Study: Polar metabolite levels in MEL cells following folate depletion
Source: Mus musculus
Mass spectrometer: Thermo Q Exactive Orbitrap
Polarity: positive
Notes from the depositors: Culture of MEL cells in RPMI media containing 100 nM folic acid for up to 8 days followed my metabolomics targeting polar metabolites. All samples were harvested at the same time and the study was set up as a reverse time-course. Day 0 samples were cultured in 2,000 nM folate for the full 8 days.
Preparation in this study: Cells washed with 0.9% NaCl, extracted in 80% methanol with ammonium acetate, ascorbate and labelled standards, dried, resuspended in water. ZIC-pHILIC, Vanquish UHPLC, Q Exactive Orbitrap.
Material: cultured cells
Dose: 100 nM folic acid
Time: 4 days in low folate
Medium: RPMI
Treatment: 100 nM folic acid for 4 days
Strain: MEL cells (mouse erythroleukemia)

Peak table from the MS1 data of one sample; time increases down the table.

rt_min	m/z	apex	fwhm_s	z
3.52	246.170	5.9e4	10	-
3.52	200.128	5.9e4	7	-
3.54	128.953	3.4e5	152	-
3.54	173.038	1.1e5	20	-
3.54	255.137	8.3e4	21	-
3.57	377.145	6.3e5	22	1
3.57	289.019	6.1e4	15	-
3.57	123.040	6.0e4	47	-
3.59	100.039	4.6e5	15	-
3.59	85.076	3.0e5	6	-
3.59	145.097	1.6e5	23	-
3.59	122.071	1.3e5	38	-
3.59	186.196	9.4e4	95	-
3.59	257.153	7.1e4	6	-
3.59	340.348	5.3e4	6	-
3.60	283.103	3.9e5	19	1
3.60	273.045	2.1e5	16	-
3.62	229.154	3.5e5	44	-
3.62	113.034	2.2e5	13	-
3.62	304.259	1.3e5	41	-
3.62	328.161	1.3e5	18	-
3.62	143.039	6.5e4	32	-
3.62	550.629	5.9e4	29	-
3.62	142.086	5.8e4	21	-
3.64	203.183	6.6e4	9	-
3.64	112.076	5.9e4	6	-
3.64	151.012	5.7e4	12	-
3.66	113.071	6.4e5	15	-
3.66	317.113	1.1e5	22	-
3.66	233.149	8.3e4	37	-
3.69	272.078	1.6e5	21	-
3.69	112.087	1.3e5	22	-
3.69	117.066	8.0e4	15	-
3.69	163.098	7.7e4	31	-
3.69	248.237	7.7e4	34	-
3.69	196.077	7.4e4	10	-
3.69	129.102	6.2e4	9	-
3.69	126.066	6.0e4	9	-
3.69	282.221	5.3e4	10	-
3.69	273.070	6.0e4	18	-
3.71	139.050	3.7e5	25	-
3.71	121.040	2.6e5	22	-
3.71	155.081	1.6e5	21	-
3.71	311.148	1.2e5	162	-
3.71	146.027	1.0e5	26	-
3.71	134.060	9.6e4	13	-
3.71	138.055	5.5e4	13	-
3.74	170.073	1.8e5	15	-
3.74	312.130	1.6e5	19	-
3.74	116.071	1.1e5	38	-
3.74	171.078	9.2e4	15	-
3.74	238.180	6.2e4	16	-
3.74	155.118	6.1e4	22	-
3.74	769.554	5.5e4	6	-
3.74	257.152	5.4e4	6	-
3.74	752.555	5.4e4	16	-
3.76	741.525	5.5e4	7	-
3.76	124.076	5.5e4	12	-
3.79	241.093	4.8e5	16	-
3.79	130.059	1.1e5	25	-
3.79	416.050	9.1e4	162	-
3.79	355.116	8.4e4	102	-
3.79	151.061	7.7e4	15	-
3.79	184.133	7.5e4	40	-
3.79	815.634	5.6e4	10	-
3.81	150.055	5.2e5	15	-
3.81	124.039	1.6e5	26	-
3.81	167.081	8.8e4	35	-
3.81	154.097	8.7e4	18	-
3.81	101.071	7.5e4	7	-
3.81	156.102	6.1e4	38	-
3.81	97.076	5.7e4	7	-
3.81	246.170	5.4e4	7	-
3.84	159.168	7.4e4	69	-
3.84	78.956	5.8e4	10	-
3.91	238.093	2.7e5	16	-
3.91	269.160	6.9e4	33	-
3.91	143.040	5.5e4	41	-
3.91	204.050	5.4e4	9	-
3.93	217.064	1.0e5	31	-
3.93	171.185	6.9e4	40	-
3.93	168.123	5.9e4	21	-
3.93	114.055	5.5e4	6	-
3.96	319.197	2.1e5	38	-
3.96	262.201	8.6e4	25	-
3.96	184.133	7.0e4	25	-
3.96	156.077	6.1e4	12	-
3.98	257.153	7.5e4	16	-
3.98	702.539	6.3e4	21	-
3.98	190.126	6.1e4	67	-
4.01	229.097	3.1e5	26	-
4.01	158.137	7.1e4	88	-
4.01	357.213	5.6e4	32	-
4.03	131.162	7.5e4	105	-
4.03	119.085	6.9e4	26	-
4.03	128.071	6.8e4	44	-
4.06	73.076	1.4e5	10	-
4.06	101.071	9.2e4	25	-
4.11	200.128	6.8e4	47	-
4.11	274.139	1.3e5	43	-
